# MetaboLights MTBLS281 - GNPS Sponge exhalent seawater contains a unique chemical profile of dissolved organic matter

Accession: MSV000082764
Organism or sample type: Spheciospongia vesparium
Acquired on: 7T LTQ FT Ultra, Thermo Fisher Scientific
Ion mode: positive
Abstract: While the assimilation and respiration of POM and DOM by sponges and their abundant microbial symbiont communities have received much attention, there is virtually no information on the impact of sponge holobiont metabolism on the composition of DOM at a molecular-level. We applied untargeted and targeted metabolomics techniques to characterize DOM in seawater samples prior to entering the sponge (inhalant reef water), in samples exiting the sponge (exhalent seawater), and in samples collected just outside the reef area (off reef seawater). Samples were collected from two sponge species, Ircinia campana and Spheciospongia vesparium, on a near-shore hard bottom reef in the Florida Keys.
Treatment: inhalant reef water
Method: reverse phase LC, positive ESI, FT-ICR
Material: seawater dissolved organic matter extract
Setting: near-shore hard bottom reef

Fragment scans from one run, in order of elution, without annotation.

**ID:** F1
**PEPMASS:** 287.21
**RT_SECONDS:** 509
peak_mz, Height
269.161, 999
257.178, 749
270.031, 86
241.049, 66
243.102, 50
242.074, 40
259.096, 31
227.136, 19
251.060, 17
245.060, 16
256.006, 15
244.093, 15
228.173, 14
255.026, 14
232.076, 12
199.034, 12
229.113, 10
238.943, 10
231.093, 10

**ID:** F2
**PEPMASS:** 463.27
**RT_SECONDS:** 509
peak_mz, Height
445.138, 999
454.352, 617
446.169, 386
444.253, 195
427.146, 167
362.277, 154
417.167, 120
432.173, 115
418.288, 97
419.198, 92
401.234, 91
402.186, 73
432.865, 57
427.994, 54
376.253, 50
431.096, 47
420.180, 42
400.217, 40
403.166, 39
409.070, 37
404.155, 35
426.211, 32
453.449, 28
375.199, 26
389.074, 26
363.220, 25
384.168, 25
347.274, 23
373.186, 23
455.048, 22
392.265, 21
416.230, 21
374.237, 21
399.224, 20
434.114, 20
344.250, 20

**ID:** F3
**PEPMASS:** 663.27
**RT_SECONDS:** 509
peak_mz, Height
645.214, 999
619.300, 306
644.441, 242
646.208, 223
627.101, 170
636.275, 147
601.203, 113
628.050, 108
653.871, 90
618.304, 70
602.314, 63
631.189, 59
581.056, 45
578.914, 44
603.428, 42
557.158, 42
640.810, 42
641.623, 37
633.256, 37
482.172, 35
383.033, 32
604.243, 32
609.245, 32
527.134, 31
617.314, 31
574.153, 30
475.345, 29
598.671, 28
635.214, 28
516.475, 27
607.753, 26
632.687, 26
553.518, 26
600.537, 24
590.130, 24
545.337, 24

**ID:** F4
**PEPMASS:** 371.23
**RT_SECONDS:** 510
peak_mz, Height
353.102, 999
352.174, 318
132.999, 305
177.022, 285
354.084, 265
327.123, 223
283.069, 147
335.092, 122
326.158, 113
325.113, 112
221.085, 105
334.232, 88
265.043, 86
328.147, 82
309.135, 61
310.127, 59
308.207, 52
336.075, 45
343.031, 43
239.073, 37
339.148, 37
312.174, 36
317.219, 34
254.198, 34
294.188, 33
342.050, 31
355.192, 30
307.119, 29
282.210, 29
311.083, 28
298.066, 27
362.235, 26
244.117, 26
299.162, 23
340.080, 22
314.321, 21

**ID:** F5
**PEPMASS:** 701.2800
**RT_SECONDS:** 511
peak_mz, Height
683.216, 999
665.004, 174
684.133, 116
657.399, 108
692.180, 99
639.437, 74
658.126, 70
668.913, 56
585.318, 54
621.230, 47
656.727, 47
670.263, 44
475.295, 37
573.428, 36
682.365, 35
647.716, 34
619.056, 33
666.180, 33
655.211, 32
629.368, 31
588.278, 28
685.147, 26
606.847, 26
630.169, 25
605.320, 25
492.914, 24
640.101, 24
688.817, 24
595.569, 24
642.147, 24
579.308, 24
692.723, 23
484.293, 21
637.940, 21
671.484, 21
641.454, 19

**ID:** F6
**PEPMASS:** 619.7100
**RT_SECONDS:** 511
peak_mz, Height
601.194, 999
602.217, 845
576.119, 170
584.190, 156
575.212, 131
583.210, 110
557.203, 97
558.090, 80
560.185, 61
573.918, 54
539.301, 54
566.639, 47
530.061, 41
603.212, 39
559.215, 38
556.148, 37
588.360, 37
589.205, 36
529.498, 35
572.976, 34
589.762, 34
548.207, 32
533.201, 31
590.382, 29
546.925, 28
565.973, 28
585.029, 27
496.273, 27
431.224, 26
488.578, 26
519.385, 26
565.042, 26
460.135, 25
611.005, 25
442.049, 23
493.140, 23

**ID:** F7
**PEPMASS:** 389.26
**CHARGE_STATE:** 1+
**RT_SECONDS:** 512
peak_mz, Height
372.149, 999
371.075, 428
345.178, 109
343.143, 72
353.102, 65
346.070, 42
344.088, 38
329.169, 38
330.253, 36
357.039, 35
327.287, 25
361.165, 23
204.032, 21
354.069, 20
379.852, 19
318.326, 16
362.246, 16
281.259, 15
301.071, 14
328.129, 14
359.272, 13
311.164, 13
304.105, 13
335.114, 12
247.109, 12
358.104, 12
188.098, 11
326.711, 11
360.208, 11
325.166, 10
303.135, 10
283.230, 10

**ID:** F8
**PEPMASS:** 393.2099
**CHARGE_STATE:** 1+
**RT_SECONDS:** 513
peak_mz, Height
375.166, 999
376.087, 245
349.138, 180
357.150, 159
300.163, 119
347.101, 113
331.177, 91
361.144, 83
333.128, 79
374.384, 74
348.286, 50
295.255, 43
293.093, 43
384.451, 38
365.126, 36
335.106, 35
330.139, 34
350.271, 33
358.129, 32
319.064, 29
291.088, 29
216.165, 29
334.104, 27
275.184, 26
269.047, 25
322.011, 24
311.021, 24
301.038, 23
329.104, 23
265.111, 23
332.187, 23
260.313, 22
364.035, 21
317.217, 21
321.155, 21
306.096, 20

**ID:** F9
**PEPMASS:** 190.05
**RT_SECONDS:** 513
peak_mz, Height
171.952, 999
119.981, 385
121.010, 243
134.028, 166
162.030, 163
148.054, 111
173.098, 109
145.985, 64
161.060, 58
175.052, 47
122.036, 32
135.034, 25
147.171, 24
145.153, 18
181.018, 17
132.961, 13
144.067, 13
152.051, 13
171.130, 12
153.970, 11

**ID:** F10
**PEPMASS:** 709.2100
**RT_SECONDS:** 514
peak_mz, Height
690.996, 999
673.245, 163
665.070, 143
691.644, 105
692.195, 102
690.221, 79
686.838, 75
629.411, 73
679.398, 68
647.234, 68
655.098, 66
700.597, 60
663.172, 58
659.185, 47
672.383, 47
673.990, 39
627.191, 39
637.294, 39
678.773, 37
527.166, 33
646.279, 33
507.350, 29
635.377, 28
581.614, 28
503.156, 25
645.111, 24
676.930, 24
656.191, 22
655.641, 22
634.165, 22
619.464, 22
370.364, 22
307.290, 21
562.156, 21
573.450, 21
545.290, 19

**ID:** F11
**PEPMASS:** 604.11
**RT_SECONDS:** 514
peak_mz, Height
586.172, 999
585.269, 536
560.264, 141
587.146, 140
567.337, 107
569.124, 106
542.046, 101
568.295, 97
559.391, 82
572.222, 66
563.540, 62
558.299, 60
551.040, 51
544.166, 51
561.117, 45
540.279, 43
550.267, 39
505.925, 36
543.282, 34
532.406, 33
524.200, 30
541.267, 28
497.241, 28
443.236, 27
571.006, 25
554.374, 24
523.159, 23
448.283, 23
578.394, 23
573.214, 23
505.238, 23
498.049, 21
533.259, 21
475.195, 20
365.376, 20
595.840, 20

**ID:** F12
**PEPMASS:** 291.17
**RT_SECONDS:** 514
peak_mz, Height
273.083, 999
245.130, 167
273.984, 153
247.135, 96
272.141, 89
188.055, 77
231.083, 74
246.093, 59
255.033, 51
232.039, 51
261.242, 49
229.177, 47
248.075, 47
249.134, 44
263.088, 44
219.108, 42
281.858, 40
158.967, 34
161.038, 33
203.021, 33
229.960, 32
220.120, 32
217.102, 27
259.074, 26
255.970, 23
202.104, 23
175.044, 22
162.185, 20
185.023, 19
191.038, 19
190.149, 18
204.060, 18
228.167, 18
189.217, 17
207.031, 16
232.985, 16

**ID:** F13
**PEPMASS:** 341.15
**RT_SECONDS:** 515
peak_mz, Height
323.105, 999
296.022, 911
99.982, 310
322.301, 228
324.139, 227
295.087, 197
305.027, 141
297.036, 126
298.081, 89
341.152, 81
309.214, 68
281.183, 63
280.234, 56
278.172, 50
313.075, 49
279.058, 49
277.009, 46
282.222, 38
287.144, 33
250.023, 32
225.174, 31
332.109, 31
269.195, 31
272.218, 31
267.130, 29
255.195, 28
266.085, 26
200.167, 25
263.096, 23
254.097, 22
252.999, 22
270.106, 21
236.162, 20
310.925, 20
304.221, 20
251.189, 20

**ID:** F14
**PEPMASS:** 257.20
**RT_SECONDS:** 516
peak_mz, Height
156.080, 999
198.102, 827
239.128, 661
83.920, 85
212.915, 78
240.080, 70
114.009, 59
211.094, 50
144.000, 47
195.053, 40
229.207, 37
215.037, 36
180.023, 31
168.999, 26
197.043, 21
214.158, 20
247.948, 17
212.013, 17
238.234, 17
221.164, 16
201.019, 15
242.130, 14
203.098, 13
126.060, 11
172.040, 10

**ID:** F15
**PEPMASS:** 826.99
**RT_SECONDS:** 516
peak_mz, Height
809.085, 999
808.190, 903
817.966, 289
782.372, 277
783.242, 247
809.994, 224
790.941, 183
764.423, 150
693.006, 150
790.151, 129
724.351, 117
795.853, 109
720.872, 106
765.266, 95
736.369, 91
781.057, 91
410.707, 79
762.062, 78
570.901, 73
786.115, 72
312.152, 68
739.476, 67
642.324, 67
694.046, 66
380.784, 64
747.245, 60
792.127, 57
780.441, 56
569.325, 55
476.213, 55
748.350, 53
526.109, 52
797.696, 52
762.948, 51
779.469, 49
772.308, 47

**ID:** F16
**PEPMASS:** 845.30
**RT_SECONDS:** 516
peak_mz, Height
827.254, 999
826.434, 188
801.286, 131
783.278, 119
809.602, 115
798.973, 67
803.814, 62
828.317, 59
768.308, 56
833.812, 51
809.086, 51
681.265, 47
673.366, 47
758.662, 46
337.944, 43
570.281, 42
593.118, 41
711.140, 39
555.223, 38
812.993, 37
538.319, 35
798.310, 34
778.243, 32
697.939, 30
367.341, 28
765.070, 28
421.263, 27
761.096, 27
624.220, 26
613.322, 26
478.332, 26
456.008, 25
817.220, 24
558.156, 22
663.260, 22
703.315, 21

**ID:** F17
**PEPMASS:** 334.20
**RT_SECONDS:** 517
peak_mz, Height
316.160, 999
317.140, 135
288.154, 121
274.198, 110
290.161, 95
298.088, 94
272.160, 68
220.226, 40
306.193, 39
302.150, 36
176.052, 35
270.199, 29
289.121, 27
315.284, 26
234.028, 25
260.156, 24
230.105, 22
299.136, 21
256.108, 19
190.113, 19
304.263, 18
140.173, 17
291.085, 16
271.166, 16
276.172, 15
216.026, 14
275.043, 14
248.073, 13
178.189, 13
206.173, 13
246.028, 12
278.180, 12
265.195, 11
253.925, 11
258.993, 11
161.156, 11

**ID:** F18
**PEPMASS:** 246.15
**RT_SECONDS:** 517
peak_mz, Height
215.041, 999
228.074, 164
228.944, 43
218.115, 34
200.097, 31
214.090, 20
204.057, 16
201.927, 13
201.017, 13
187.147, 12
188.081, 12
186.017, 12

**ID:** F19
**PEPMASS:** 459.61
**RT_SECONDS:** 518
peak_mz, Height
441.150, 999
442.212, 742
415.199, 134
422.990, 125
416.118, 125
414.125, 121
424.096, 104
413.127, 91
398.191, 76
397.098, 65
443.038, 64
450.110, 58
399.150, 51
379.056, 45
400.199, 44
406.221, 42
431.035, 41
425.107, 40
432.319, 40
428.096, 37
429.352, 36
380.162, 34
362.299, 33
427.055, 32
373.235, 24
367.892, 24
388.330, 24
370.070, 24
450.756, 23
396.009, 22
395.020, 21
387.104, 21
352.855, 19
361.151, 19
355.203, 19
325.067, 19

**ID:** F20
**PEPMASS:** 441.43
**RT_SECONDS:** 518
peak_mz, Height
423.055, 999
424.038, 795
397.155, 191
405.123, 182
395.057, 174
398.254, 160
396.258, 132
406.199, 117
381.168, 114
379.097, 91
409.122, 80
382.196, 76
413.127, 57
380.214, 56
414.269, 47
425.110, 42
351.105, 41
387.363, 40
377.964, 38
352.305, 37
370.088, 33
361.173, 33
353.248, 29
364.013, 28
433.131, 28
410.137, 26
296.105, 25
399.175, 25
320.086, 25
360.147, 24
349.326, 23
354.134, 23
394.187, 23
377.128, 22
367.062, 21
359.290, 20

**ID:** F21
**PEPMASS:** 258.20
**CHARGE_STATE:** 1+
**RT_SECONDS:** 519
peak_mz, Height
156.024, 999
198.066, 841
239.113, 389
157.039, 180
240.133, 175
199.096, 170
83.934, 104
114.049, 51
144.032, 47
180.094, 29
241.017, 22
212.116, 18
214.122, 13
230.115, 11
125.989, 11
114.983, 10

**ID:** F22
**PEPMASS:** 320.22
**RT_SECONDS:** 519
peak_mz, Height
302.128, 999
274.093, 362
303.063, 190
276.071, 132
180.010, 130
260.219, 105
288.027, 74
258.245, 73
284.077, 72
292.104, 62
220.985, 61
285.046, 53
220.176, 48
275.093, 48
246.160, 46
278.132, 39
297.888, 37
262.006, 34
222.111, 34
290.115, 34
261.220, 29
264.277, 29
190.167, 28
202.125, 28
310.966, 25
194.088, 25
232.149, 24
234.087, 24
240.192, 24
247.997, 23
242.069, 23
229.921, 23
247.145, 22
203.116, 22
232.999, 21
206.210, 20

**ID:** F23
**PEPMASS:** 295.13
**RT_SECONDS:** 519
peak_mz, Height
277.054, 999
276.103, 792
250.195, 614
248.169, 194
251.119, 194
278.040, 146
249.153, 140
259.129, 133
267.033, 92
263.156, 80
235.150, 75
258.143, 73
234.124, 63
208.096, 56
233.178, 55
232.158, 53
128.039, 47
97.993, 44
253.142, 43
230.100, 41
236.171, 39
260.168, 39
262.062, 39
231.131, 37
238.072, 34
164.166, 34
206.164, 33
266.192, 32
285.702, 29
241.061, 26
150.101, 26
147.038, 26
227.201, 25
220.936, 25
165.013, 24
263.993, 24

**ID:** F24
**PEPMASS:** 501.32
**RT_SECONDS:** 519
peak_mz, Height
483.092, 999
484.098, 360
457.132, 166
464.961, 163
466.074, 77
456.144, 72
482.565, 63
469.051, 59
492.894, 48
454.963, 44
474.088, 36
441.299, 35
439.222, 35
473.072, 31
458.082, 31
479.763, 31
478.872, 29
447.212, 27
471.189, 25
420.966, 23
448.012, 21
247.228, 21
442.797, 21
418.489, 21
436.989, 21
413.404, 20
416.902, 20
409.147, 20
419.171, 19
425.300, 18
393.247, 18
395.080, 17
429.277, 17
387.997, 17
248.097, 17
440.256, 16

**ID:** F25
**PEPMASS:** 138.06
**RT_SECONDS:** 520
peak_mz, Height
96.001, 999
119.974, 576
109.950, 445
111.099, 220
121.035, 174
94.997, 114
129.090, 87
82.081, 44
93.908, 42
93.118, 31
122.958, 17
80.874, 14
84.000, 10

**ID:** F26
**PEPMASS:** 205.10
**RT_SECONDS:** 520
peak_mz, Height
159.018, 999
187.125, 379
177.028, 112
161.032, 81
163.005, 74
145.119, 40
187.984, 34
169.094, 29
131.022, 28
148.870, 26
127.109, 26
146.924, 25
160.019, 22
162.098, 21
190.090, 18
164.102, 17
157.192, 15
113.940, 14
119.035, 13
98.891, 11

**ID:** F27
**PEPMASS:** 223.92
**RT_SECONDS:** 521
peak_mz, Height
206.025, 999
205.079, 746
177.009, 130
177.992, 123
207.031, 118
196.028, 115
192.057, 106
195.008, 95
181.022, 92
165.026, 71
178.989, 67
180.066, 58
163.958, 57
163.102, 55
182.003, 47
208.141, 40
162.034, 34
166.928, 33
193.084, 29
147.159, 27
153.051, 26
154.036, 26
203.110, 26
138.040, 26
109.063, 24
151.042, 23
149.870, 22
191.098, 22
166.062, 21
189.034, 20
123.928, 20
139.059, 20
152.053, 19
121.069, 17
183.010, 17
161.044, 16

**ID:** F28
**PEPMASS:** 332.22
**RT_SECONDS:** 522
peak_mz, Height
314.118, 999
288.212, 562
315.046, 268
286.188, 173
201.025, 155
287.029, 119
304.138, 96
272.075, 86
270.225, 80
289.037, 76
296.174, 72
273.161, 68
260.113, 58
300.034, 58
297.116, 53
228.114, 52
190.078, 50
230.230, 49
146.106, 48
274.240, 45
302.227, 44
258.233, 40
271.156, 39
173.036, 39
322.677, 39
232.114, 39
246.217, 38
244.193, 35
202.203, 34
287.688, 32
228.995, 30
254.208, 25
290.139, 24
268.059, 23
259.178, 22
251.241, 22

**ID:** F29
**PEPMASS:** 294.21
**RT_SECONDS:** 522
peak_mz, Height
276.122, 999
250.187, 595
248.133, 158
257.990, 118
234.196, 103
277.073, 84
261.999, 68
266.225, 67
98.061, 52
232.210, 45
249.050, 33
235.025, 32
208.124, 29
224.089, 28
220.044, 27
275.052, 26
236.118, 24
150.051, 21
165.080, 19
259.187, 19
238.167, 18
121.142, 17
265.004, 17
133.147, 16
216.136, 16
251.013, 16
247.134, 15
175.149, 15
123.033, 15
104.915, 15
193.195, 15
149.085, 15
194.119, 14
264.156, 14
204.075, 13
284.928, 13

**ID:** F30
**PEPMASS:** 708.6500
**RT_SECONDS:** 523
peak_mz, Height
690.147, 999
691.178, 464
664.237, 164
672.070, 137
673.082, 122
663.324, 67
646.114, 59
636.988, 56
661.912, 56
665.324, 53
699.196, 51
676.048, 42
644.827, 41
632.660, 39
677.249, 38
582.113, 31
620.211, 30
684.383, 27
647.243, 27
668.720, 26
692.142, 26
649.497, 26
602.388, 24
625.451, 23
414.194, 23
648.286, 23
627.510, 22
654.378, 22
689.377, 22
508.111, 21
352.142, 20
452.045, 20
397.318, 19
566.092, 18
587.923, 18
342.259, 18

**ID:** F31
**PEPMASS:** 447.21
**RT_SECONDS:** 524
peak_mz, Height
429.138, 999
430.135, 420
428.259, 314
411.109, 191
402.176, 170
403.149, 125
401.082, 115
385.143, 94
415.216, 78
412.044, 73
384.096, 72
404.177, 59
387.113, 58
303.123, 52
383.085, 49
386.089, 47
367.154, 46
285.133, 45
360.214, 39
419.204, 35
358.244, 35
431.182, 35
330.126, 35
374.249, 34
410.161, 32
417.290, 32
243.231, 31
388.162, 29
418.326, 29
392.973, 28
400.210, 28
359.135, 26
356.005, 23
416.430, 23
322.141, 23
437.704, 21

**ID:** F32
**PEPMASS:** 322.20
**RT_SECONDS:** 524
peak_mz, Height
304.067, 999
305.038, 139
278.116, 121
276.141, 99
286.227, 96
262.142, 76
266.317, 73
260.160, 72
290.047, 51
277.172, 49
263.149, 35
287.041, 32
248.063, 30
294.168, 29
313.368, 26
230.130, 24
280.119, 24
232.194, 24
192.100, 23
258.148, 21
264.294, 18
251.116, 18
261.118, 18
234.129, 18
272.200, 18
244.136, 17
236.141, 16
220.237, 14
279.195, 14
259.049, 13
201.990, 13
189.183, 13
186.022, 13
235.126, 13
154.012, 13
194.114, 12

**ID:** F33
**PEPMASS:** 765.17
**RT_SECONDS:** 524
peak_mz, Height
747.127, 999
746.205, 392
729.105, 288
721.337, 202
720.628, 93
685.229, 82
715.340, 76
703.305, 76
732.681, 70
733.329, 69
747.967, 67
702.530, 66
636.673, 63
684.362, 63
734.550, 62
604.721, 61
710.729, 61
665.565, 54
753.120, 51
518.140, 50
711.272, 50
725.320, 50
679.478, 50
728.214, 49
674.343, 49
592.262, 46
596.906, 44
743.039, 43
691.656, 42
716.789, 40
585.303, 40
603.331, 39
422.304, 39
705.456, 39
409.847, 38
720.093, 37

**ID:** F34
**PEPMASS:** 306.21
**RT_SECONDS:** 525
peak_mz, Height
288.083, 999
262.126, 243
289.081, 197
260.120, 172
232.110, 135
287.193, 111
246.092, 88
270.116, 78
274.077, 67
261.182, 49
270.975, 49
242.077, 49
244.222, 48
248.242, 46
278.123, 42
234.221, 41
189.151, 41
263.091, 38
264.087, 37
230.151, 36
259.159, 36
218.198, 35
233.084, 35
174.951, 34
245.255, 30
296.853, 28
204.192, 27
206.216, 27
220.105, 26
275.939, 26
214.039, 25
138.046, 24
207.189, 23
99.943, 21
175.982, 21
217.106, 21

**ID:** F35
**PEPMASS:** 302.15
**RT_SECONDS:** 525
peak_mz, Height
284.048, 999
285.085, 355
258.137, 184
215.076, 142
283.126, 132
274.152, 127
256.005, 118
266.187, 82
242.128, 76
267.168, 62
243.088, 48
241.092, 45
259.180, 44
228.187, 44
240.076, 43
260.137, 41
272.076, 38
293.027, 37
257.023, 36
227.173, 36
244.082, 36
286.968, 33
224.109, 31
273.265, 29
255.094, 29
175.173, 27
265.125, 27
216.131, 26
229.209, 25
238.090, 23
220.078, 22
271.212, 22
269.319, 20
221.891, 20
214.184, 18
231.246, 18

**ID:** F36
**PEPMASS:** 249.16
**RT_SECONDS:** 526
peak_mz, Height
231.037, 999
207.090, 403
232.021, 157
203.135, 134
204.040, 110
221.002, 91
205.087, 84
217.091, 80
189.073, 54
206.024, 42
230.158, 41
218.854, 40
233.213, 37
176.098, 32
190.025, 31
193.163, 30
220.062, 25
173.078, 23
177.963, 23
187.901, 22
192.067, 22
174.970, 20
177.065, 19
161.108, 19
225.908, 19
221.944, 18
169.135, 18
208.202, 17
179.053, 17
162.169, 15
218.077, 15
185.107, 15
170.960, 14
150.024, 14
148.087, 14
163.142, 14

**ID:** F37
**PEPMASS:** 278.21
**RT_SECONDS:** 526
peak_mz, Height
260.063, 999
231.990, 173
261.130, 165
234.123, 143
184.049, 132
164.027, 106
176.093, 97
250.145, 92
178.076, 57
222.136, 56
246.167, 55
236.069, 49
218.067, 49
242.215, 47
216.130, 43
233.049, 39
248.076, 38
192.086, 38
220.231, 32
206.143, 32
202.166, 30
243.148, 29
235.059, 27
166.021, 25
162.140, 24
188.084, 24
190.038, 23
218.946, 21
221.075, 21
255.281, 20
194.121, 18
165.000, 18
268.960, 17
174.076, 17
214.057, 16
208.080, 16

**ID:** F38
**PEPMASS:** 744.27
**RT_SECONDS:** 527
peak_mz, Height
726.109, 999
727.380, 245
725.338, 224
700.141, 194
682.143, 169
708.049, 143
697.976, 112
690.254, 98
701.251, 90
712.047, 89
708.572, 82
623.380, 70
611.438, 64
444.248, 60
681.339, 52
382.223, 52
499.407, 46
590.218, 46
693.972, 44
730.055, 43
664.150, 42
645.138, 41
312.254, 40
344.068, 40
488.950, 39
387.329, 39
709.439, 38
735.060, 35
530.256, 34
730.696, 34
700.693, 31
642.431, 30
297.196, 30
388.282, 30
724.248, 30
383.008, 29

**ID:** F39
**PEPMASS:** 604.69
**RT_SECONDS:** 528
peak_mz, Height
586.191, 999
587.098, 861
569.104, 201
568.216, 198
560.273, 168
561.243, 163
595.223, 120
588.160, 90
558.164, 83
542.305, 80
551.137, 75
559.174, 71
550.412, 65
540.886, 62
506.218, 61
573.220, 60
596.160, 54
524.133, 48
525.272, 48
522.081, 44
526.893, 44
515.332, 43
562.248, 36
573.864, 36
569.948, 35
485.236, 34
405.326, 34
532.901, 31
543.158, 31
374.049, 29
572.156, 29
459.196, 29
475.071, 29
457.279, 28
585.560, 28
489.296, 27

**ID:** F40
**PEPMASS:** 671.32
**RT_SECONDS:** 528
peak_mz, Height
653.188, 999
654.151, 387
635.152, 262
627.052, 193
625.033, 101
610.136, 96
609.114, 85
635.925, 82
652.291, 75
628.145, 65
655.400, 56
661.757, 53
373.120, 52
479.092, 46
572.163, 45
304.066, 41
607.187, 39
516.738, 38
603.074, 38
611.348, 38
583.150, 36
638.850, 36
489.076, 36
606.092, 36
643.274, 35
590.322, 34
553.120, 34
573.065, 34
552.292, 33
535.768, 32
598.480, 32
626.371, 31
488.205, 30
584.450, 30
475.572, 29
600.452, 28
